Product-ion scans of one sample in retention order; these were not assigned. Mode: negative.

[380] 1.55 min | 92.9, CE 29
mz | 92.7 | 74.1
Rel. Int. | 1.000 | 0.003

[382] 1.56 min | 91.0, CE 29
mz | 90.7 | 88.9
Rel. Int. | 1.000 | 0.009

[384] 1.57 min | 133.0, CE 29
mz | 132.9 | 114.9
Rel. Int. | 1.000 | 0.024

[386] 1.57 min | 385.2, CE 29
mz | 222.8
Rel. Int. | 1.000

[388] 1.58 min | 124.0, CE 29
mz | 61.8 | 79.6 | 123.8 | 104.9 | 103.9 | 91.7
Rel. Int. | 1.000 | 0.762 | 0.151 | 0.049 | 0.043 | 0.024

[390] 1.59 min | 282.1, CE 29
mz | 149.9 | 150.9 | 132.8
Rel. Int. | 1.000 | 0.076 | 0.033

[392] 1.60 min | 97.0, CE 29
mz | 96.6 | 52.7
Rel. Int. | 1.000 | 0.027

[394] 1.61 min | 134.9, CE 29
mz | 133.9 | 135.0
Rel. Int. | 1.000 | 0.061

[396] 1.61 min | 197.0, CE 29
mz | 61.7 | 153.0 | 152.0 | 180.9 | 150.9
Rel. Int. | 1.000 | 0.049 | 0.048 | 0.041 | 0.027

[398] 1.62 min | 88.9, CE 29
mz | 88.7 | 74.9 | 75.9 | 58.9
Rel. Int. | 1.000 | 0.011 | 0.001 | 0.001

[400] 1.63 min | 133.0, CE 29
mz | 132.9 | 114.9
Rel. Int. | 1.000 | 0.031

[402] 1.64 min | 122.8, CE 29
mz | 122.9 | 104.9 | 77.8 | 103.8 | 59.9 | 93.9 | 89.7 | 101.9
Rel. Int. | 1.000 | 0.077 | 0.069 | 0.061 | 0.049 | 0.047 | 0.028 | 0.023

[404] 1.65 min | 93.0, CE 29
mz | 92.7 | 73.8 | 72.9
Rel. Int. | 1.000 | 0.032 | 0.002

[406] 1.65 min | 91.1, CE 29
mz | 90.8 | 88.9
Rel. Int. | 1.000 | 0.010

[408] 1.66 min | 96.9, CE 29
mz | 96.7 | 52.6
Rel. Int. | 1.000 | 0.029

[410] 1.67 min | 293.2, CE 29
mz | 130.8 | 172.9 | 112.9 | 131.9 | 118.9 | 100.6 | 142.9 | 249.1 | 88.8
Rel. Int. | 1.000 | 0.079 | 0.067 | 0.050 | 0.044 | 0.039 | 0.032 | 0.025 | 0.021

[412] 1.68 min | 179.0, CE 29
mz | 134.6 | 160.8 | 142.9 | 118.8 | 132.9 | 88.8 | 149.0 | 130.8 | 106.8 | 179.0
Rel. Int. | 1.000 | 0.712 | 0.374 | 0.219 | 0.153 | 0.145 | 0.091 | 0.077 | 0.073 | 0.065

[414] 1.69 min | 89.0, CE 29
mz | 88.8 | 88.0
Rel. Int. | 1.000 | 0.115

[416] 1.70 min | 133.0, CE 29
mz | 132.9 | 114.8
Rel. Int. | 1.000 | 0.039

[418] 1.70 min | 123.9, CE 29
mz | 61.8 | 79.5 | 123.9 | 103.9 | 104.9
Rel. Int. | 1.000 | 0.769 | 0.177 | 0.039 | 0.029

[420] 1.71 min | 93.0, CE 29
mz | 92.8 | 91.3
Rel. Int. | 1.000 | 0.047

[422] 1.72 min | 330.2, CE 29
mz | 312.0 | 313.1
Rel. Int. | 1.000 | 0.111

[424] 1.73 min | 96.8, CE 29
mz | 96.7 | 52.8
Rel. Int. | 1.000 | 0.025

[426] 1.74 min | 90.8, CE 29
mz | 90.9 | 88.9
Rel. Int. | 1.000 | 0.006

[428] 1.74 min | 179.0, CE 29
mz | 134.6 | 160.8 | 142.9 | 118.8 | 88.8 | 132.9 | 112.7 | 179.0 | 100.8 | 86.7
Rel. Int. | 1.000 | 0.805 | 0.458 | 0.292 | 0.291 | 0.194 | 0.095 | 0.085 | 0.078 | 0.077

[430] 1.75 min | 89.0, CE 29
mz | 88.7 | 87.8
Rel. Int. | 1.000 | 0.098

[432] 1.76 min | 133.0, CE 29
mz | 132.8 | 114.8
Rel. Int. | 1.000 | 0.039

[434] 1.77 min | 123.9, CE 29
mz | 61.7 | 79.5 | 123.8 | 104.7 | 103.8
Rel. Int. | 1.000 | 0.789 | 0.178 | 0.052 | 0.021

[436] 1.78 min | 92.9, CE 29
mz | 92.7 | 91.9
Rel. Int. | 1.000 | 0.296

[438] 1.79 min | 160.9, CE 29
mz | 116.8 | 130.9 | 100.9 | 132.8 | 160.9 | 72.8 | 143.0 | 112.9 | 115.0 | 88.9
Rel. Int. | 1.000 | 0.135 | 0.116 | 0.101 | 0.081 | 0.062 | 0.047 | 0.041 | 0.033 | 0.030

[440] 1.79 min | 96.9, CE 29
mz | 96.8 | 52.7
Rel. Int. | 1.000 | 0.026

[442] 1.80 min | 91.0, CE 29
mz | 90.7 | 75.0
Rel. Int. | 1.000 | 0.001

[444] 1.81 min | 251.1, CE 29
mz | 160.9 | 100.8 | 112.9 | 159.0 | 142.8
Rel. Int. | 1.000 | 0.097 | 0.058 | 0.046 | 0.038

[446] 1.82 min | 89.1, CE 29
mz | 88.7 | 74.6
Rel. Int. | 1.000 | 0.010

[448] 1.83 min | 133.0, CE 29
mz | 132.9 | 114.8
Rel. Int. | 1.000 | 0.038

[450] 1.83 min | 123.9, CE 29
mz | 61.8 | 79.8 | 124.0 | 79.2 | 104.9 | 78.6 | 103.7
Rel. Int. | 1.000 | 0.586 | 0.187 | 0.128 | 0.062 | 0.029 | 0.023

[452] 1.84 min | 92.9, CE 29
mz | 92.8 | 60.6 | 73.9 | 73.1
Rel. Int. | 1.000 | 0.025 | 0.023 | 0.003

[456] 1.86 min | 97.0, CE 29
mz | 96.7 | 52.8
Rel. Int. | 1.000 | 0.024

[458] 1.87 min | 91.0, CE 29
mz | 90.7 | 88.8
Rel. Int. | 1.000 | 0.012

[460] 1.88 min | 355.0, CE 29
mz | 311.1
Rel. Int. | 1.000

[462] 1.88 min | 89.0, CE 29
mz | 88.7 | 74.8
Rel. Int. | 1.000 | 0.012

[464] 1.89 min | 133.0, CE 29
mz | 133.0 | 114.8
Rel. Int. | 1.000 | 0.033

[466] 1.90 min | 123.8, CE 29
mz | 61.8 | 79.6 | 123.8 | 78.7 | 104.9 | 59.7 | 103.8
Rel. Int. | 1.000 | 0.717 | 0.174 | 0.051 | 0.049 | 0.022 | 0.021

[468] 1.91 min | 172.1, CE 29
mz | 153.9 | 172.0 | 152.9 | 72.7 | 154.9
Rel. Int. | 1.000 | 0.736 | 0.444 | 0.034 | 0.022

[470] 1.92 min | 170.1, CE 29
mz | 153.0 | 152.0 | 169.9 | 154.1 | 71.8
Rel. Int. | 1.000 | 0.581 | 0.393 | 0.046 | 0.039

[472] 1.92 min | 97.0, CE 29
mz | 96.7 | 52.6
Rel. Int. | 1.000 | 0.038

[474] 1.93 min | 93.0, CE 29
mz | 92.7 | 72.7
Rel. Int. | 1.000 | 0.013

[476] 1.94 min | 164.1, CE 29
mz | 146.9 | 164.0 | 71.8
Rel. Int. | 1.000 | 0.958 | 0.026

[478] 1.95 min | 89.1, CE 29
mz | 88.8 | 75.0 | 84.1
Rel. Int. | 1.000 | 0.006 | 0.001

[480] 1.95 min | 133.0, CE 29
mz | 132.9 | 114.7
Rel. Int. | 1.000 | 0.040

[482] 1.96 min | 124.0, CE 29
mz | 61.7 | 79.6 | 123.9 | 105.0 | 104.2 | 92.6
Rel. Int. | 1.000 | 0.880 | 0.235 | 0.048 | 0.045 | 0.020

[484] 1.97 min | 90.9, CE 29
mz | 90.8 | 90.0
Rel. Int. | 1.000 | 0.403

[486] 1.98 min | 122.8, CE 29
mz | 122.8 | 103.8 | 94.6 | 77.7 | 59.9 | 100.9 | 79.9 | 105.9
Rel. Int. | 1.000 | 0.058 | 0.051 | 0.044 | 0.028 | 0.018 | 0.014 | 0.009

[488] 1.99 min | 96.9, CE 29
mz | 96.7 | 52.8 | 78.9
Rel. Int. | 1.000 | 0.027 | 0.001

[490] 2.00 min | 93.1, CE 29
mz | 92.8 | 73.2
Rel. Int. | 1.000 | 0.013

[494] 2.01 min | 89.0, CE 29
mz | 88.8 | 88.0
Rel. Int. | 1.000 | 0.139

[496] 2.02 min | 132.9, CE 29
mz | 132.9 | 114.9
Rel. Int. | 1.000 | 0.029

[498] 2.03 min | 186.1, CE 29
mz | 124.9 | 186.0 | 126.0 | 166.9 | 169.0 | 168.0 | 140.8 | 165.9
Rel. Int. | 1.000 | 0.094 | 0.072 | 0.052 | 0.039 | 0.030 | 0.027 | 0.023

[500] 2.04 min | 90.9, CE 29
mz | 90.7 | 89.8
Rel. Int. | 1.000 | 0.230

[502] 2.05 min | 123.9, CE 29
mz | 61.7 | 79.6 | 123.8 | 104.9 | 103.8 | 78.4
Rel. Int. | 1.000 | 0.708 | 0.210 | 0.062 | 0.033 | 0.026

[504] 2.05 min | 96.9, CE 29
mz | 96.7 | 52.7
Rel. Int. | 1.000 | 0.028

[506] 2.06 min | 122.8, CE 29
mz | 122.8 | 104.8 | 59.7 | 78.8 | 77.6 | 58.9 | 103.7 | 82.0 | 100.9 | 102.9
Rel. Int. | 1.000 | 0.072 | 0.050 | 0.045 | 0.039 | 0.037 | 0.035 | 0.015 | 0.012 | 0.012

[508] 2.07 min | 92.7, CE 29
mz | 92.9 | 91.9
Rel. Int. | 1.000 | 0.274

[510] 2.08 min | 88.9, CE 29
mz | 88.8 | 70.9
Rel. Int. | 1.000 | 0.001

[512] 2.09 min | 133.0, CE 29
mz | 132.9 | 115.0
Rel. Int. | 1.000 | 0.019

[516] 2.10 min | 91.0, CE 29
mz | 90.8 | 88.9 | 70.9
Rel. Int. | 1.000 | 0.014 | 0.004

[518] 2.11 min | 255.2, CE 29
mz | 255.2 | 237.1 | 211.1 | 241.6 | 233.0 | 238.2 | 224.8 | 228.9 | 242.6 | 236.1
Rel. Int. | 1.000 | 0.458 | 0.432 | 0.265 | 0.208 | 0.153 | 0.115 | 0.103 | 0.084 | 0.081

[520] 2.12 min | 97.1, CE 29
mz | 96.8 | 52.8
Rel. Int. | 1.000 | 0.022

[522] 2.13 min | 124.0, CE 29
mz | 61.8 | 79.9 | 79.1 | 123.8 | 105.0 | 105.9 | 91.7 | 103.7
Rel. Int. | 1.000 | 0.528 | 0.291 | 0.284 | 0.080 | 0.031 | 0.030 | 0.026

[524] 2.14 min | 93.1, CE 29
mz | 92.8 | 91.8
Rel. Int. | 1.000 | 0.094

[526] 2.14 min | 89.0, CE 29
mz | 88.8 | 87.8
Rel. Int. | 1.000 | 0.130

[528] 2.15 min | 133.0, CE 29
mz | 132.9 | 114.8
Rel. Int. | 1.000 | 0.015

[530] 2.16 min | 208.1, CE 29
mz | 164.0 | 119.9 | 120.9 | 146.0 | 190.0 | 165.1 | 145.0 | 119.0 | 188.9
Rel. Int. | 1.000 | 0.211 | 0.101 | 0.075 | 0.069 | 0.063 | 0.046 | 0.046 | 0.027

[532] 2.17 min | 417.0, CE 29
mz | 208.0 | 207.2
Rel. Int. | 1.000 | 0.025

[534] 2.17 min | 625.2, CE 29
mz | 415.2 | 416.3 | 414.2 | 606.9 | 412.0 | 207.9
Rel. Int. | 1.000 | 0.323 | 0.254 | 0.043 | 0.030 | 0.024

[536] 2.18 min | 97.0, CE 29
mz | 96.7 | 52.8
Rel. Int. | 1.000 | 0.025

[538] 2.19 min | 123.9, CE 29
mz | 61.7 | 79.7 | 123.9 | 104.8 | 79.0 | 103.8
Rel. Int. | 1.000 | 0.660 | 0.283 | 0.077 | 0.065 | 0.029

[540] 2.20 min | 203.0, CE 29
mz | 159.0 | 115.9 | 186.0 | 160.0 | 142.1 | 173.0 | 202.9 | 116.9
Rel. Int. | 1.000 | 0.284 | 0.095 | 0.087 | 0.084 | 0.033 | 0.022 | 0.020

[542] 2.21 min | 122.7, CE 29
mz | 123.0 | 77.8 | 59.8 | 94.0 | 104.9 | 102.0 | 104.0
Rel. Int. | 1.000 | 0.061 | 0.046 | 0.031 | 0.029 | 0.021 | 0.020

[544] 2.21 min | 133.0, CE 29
mz | 132.9 | 114.9
Rel. Int. | 1.000 | 0.010

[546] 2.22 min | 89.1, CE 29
mz | 70.9
Rel. Int. | 1.000

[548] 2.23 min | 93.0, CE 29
mz | 92.7 | 91.8
Rel. Int. | 1.000 | 0.129

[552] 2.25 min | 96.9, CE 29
mz | 96.8 | 52.6
Rel. Int. | 1.000 | 0.028

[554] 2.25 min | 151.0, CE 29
mz | 150.9 | 133.0 | 99.9 | 121.8 | 132.1 | 130.9 | 118.7 | 98.8 | 106.8 | 135.8
Rel. Int. | 1.000 | 0.293 | 0.169 | 0.141 | 0.112 | 0.109 | 0.108 | 0.091 | 0.079 | 0.061

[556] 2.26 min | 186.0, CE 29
mz | 166.9 | 124.9 | 168.0 | 148.0 | 147.2 | 140.9 | 165.8 | 91.9 | 123.9 | 115.9
Rel. Int. | 1.000 | 0.498 | 0.489 | 0.364 | 0.346 | 0.344 | 0.252 | 0.233 | 0.219 | 0.161

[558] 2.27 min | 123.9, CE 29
mz | 61.7 | 79.6 | 123.8 | 104.9 | 103.9 | 91.8 | 59.9 | 105.9
Rel. Int. | 1.000 | 0.897 | 0.301 | 0.136 | 0.039 | 0.036 | 0.025 | 0.021

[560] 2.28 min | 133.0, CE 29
mz | 133.0 | 114.9
Rel. Int. | 1.000 | 0.008

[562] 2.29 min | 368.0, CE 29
mz | 178.8 | 350.0 | 250.7 | 161.0 | 142.9
Rel. Int. | 1.000 | 0.683 | 0.091 | 0.035 | 0.027

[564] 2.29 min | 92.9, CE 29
mz | 92.8 | 91.7
Rel. Int. | 1.000 | 0.156

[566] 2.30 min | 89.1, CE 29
mz | 88.8 | 87.9
Rel. Int. | 1.000 | 0.159

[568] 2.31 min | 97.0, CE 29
mz | 96.7 | 52.7
Rel. Int. | 1.000 | 0.027

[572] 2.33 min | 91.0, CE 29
mz | 90.8 | 76.9 | 70.9
Rel. Int. | 1.000 | 0.004 | 0.002

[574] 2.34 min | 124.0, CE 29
mz | 61.7 | 79.8 | 123.9 | 79.1 | 104.8 | 104.2 | 91.8 | 59.8 | 105.6
Rel. Int. | 1.000 | 0.644 | 0.201 | 0.121 | 0.094 | 0.069 | 0.028 | 0.022 | 0.021

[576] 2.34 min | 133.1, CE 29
mz | 132.9 | 114.8
Rel. Int. | 1.000 | 0.011

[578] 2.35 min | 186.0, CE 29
mz | 167.0 | 168.0 | 166.1 | 147.9 | 141.0 | 125.0 | 123.9 | 147.0 | 90.8 | 91.7
Rel. Int. | 1.000 | 0.480 | 0.457 | 0.438 | 0.408 | 0.395 | 0.348 | 0.312 | 0.235 | 0.221

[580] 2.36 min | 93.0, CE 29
mz | 92.7 | 71.9 | 90.0
Rel. Int. | 1.000 | 0.002 | 0.001

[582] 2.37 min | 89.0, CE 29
mz | 88.8 | 87.9
Rel. Int. | 1.000 | 0.179

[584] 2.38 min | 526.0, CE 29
mz | 408.2 | 466.0 | 406.2 | 390.3 | 508.0
Rel. Int. | 1.000 | 0.120 | 0.045 | 0.037 | 0.035

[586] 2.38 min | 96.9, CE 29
mz | 96.7 | 52.7
Rel. Int. | 1.000 | 0.023

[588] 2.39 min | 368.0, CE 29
mz | 350.1 | 179.0
Rel. Int. | 1.000 | 0.077

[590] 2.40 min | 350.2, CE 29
mz | 178.9 | 142.8 | 161.0 | 112.8 | 118.9 | 170.0 | 130.8 | 148.8 | 125.0
Rel. Int. | 1.000 | 0.183 | 0.177 | 0.142 | 0.128 | 0.088 | 0.065 | 0.033 | 0.027

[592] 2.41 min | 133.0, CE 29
mz | 132.8 | 114.9
Rel. Int. | 1.000 | 0.014

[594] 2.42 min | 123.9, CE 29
mz | 61.7 | 79.8 | 79.2 | 123.9 | 104.8 | 59.7 | 103.6
Rel. Int. | 1.000 | 0.528 | 0.310 | 0.266 | 0.097 | 0.027 | 0.021

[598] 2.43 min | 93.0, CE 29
mz | 92.7 | 61.0 | 59.9
Rel. Int. | 1.000 | 0.003 | 0.001

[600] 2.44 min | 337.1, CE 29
mz | 190.9 | 173.0 | 162.9 | 192.0
Rel. Int. | 1.000 | 0.086 | 0.067 | 0.030

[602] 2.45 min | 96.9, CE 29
mz | 96.6 | 52.7
Rel. Int. | 1.000 | 0.026

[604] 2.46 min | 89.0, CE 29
mz | 88.8 | 87.9
Rel. Int. | 1.000 | 0.258

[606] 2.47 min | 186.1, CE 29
mz | 166.9 | 167.9 | 166.0 | 124.9 | 147.0 | 123.8 | 147.9 | 140.9 | 91.8 | 122.7
Rel. Int. | 1.000 | 0.493 | 0.453 | 0.420 | 0.386 | 0.375 | 0.330 | 0.314 | 0.254 | 0.200

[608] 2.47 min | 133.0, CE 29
mz | 133.0 | 114.9
Rel. Int. | 1.000 | 0.012

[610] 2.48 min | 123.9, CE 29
mz | 61.7 | 79.5 | 123.7 | 104.8 | 59.7 | 105.9 | 103.7 | 91.8
Rel. Int. | 1.000 | 0.960 | 0.255 | 0.131 | 0.026 | 0.023 | 0.023 | 0.022

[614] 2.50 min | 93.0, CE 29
mz | 92.8 | 62.0
Rel. Int. | 1.000 | 0.002

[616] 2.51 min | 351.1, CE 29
mz | 249.0 | 333.2 | 112.8 | 250.1 | 231.0 | 174.9 | 334.2 | 267.0 | 155.0 | 291.1
Rel. Int. | 1.000 | 0.259 | 0.109 | 0.083 | 0.074 | 0.058 | 0.031 | 0.030 | 0.024 | 0.022

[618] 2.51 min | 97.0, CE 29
mz | 96.7 | 52.7
Rel. Int. | 1.000 | 0.027

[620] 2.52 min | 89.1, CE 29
mz | 88.7 | 59.0
Rel. Int. | 1.000 | 0.001

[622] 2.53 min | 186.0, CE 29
mz | 167.0 | 168.1 | 166.0 | 148.1 | 146.9 | 123.9 | 91.8 | 125.0 | 140.9 | 123.0
Rel. Int. | 1.000 | 0.423 | 0.376 | 0.372 | 0.352 | 0.250 | 0.242 | 0.205 | 0.203 | 0.189

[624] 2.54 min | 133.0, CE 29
mz | 132.9 | 131.9
Rel. Int. | 1.000 | 0.018

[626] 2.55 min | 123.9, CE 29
mz | 61.7 | 79.7 | 123.8 | 79.0 | 104.9 | 103.9 | 59.7 | 91.8
Rel. Int. | 1.000 | 0.615 | 0.307 | 0.142 | 0.105 | 0.058 | 0.032 | 0.029

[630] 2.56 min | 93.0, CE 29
mz | 92.7 | 60.9
Rel. Int. | 1.000 | 0.002

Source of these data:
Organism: Nicotiana tabacum
Method: LC-MS negative ion mode, Thermo LTQ
Strain: White Burley
Material: leaf
Study: M-CMV infected Nicotiana tabacum
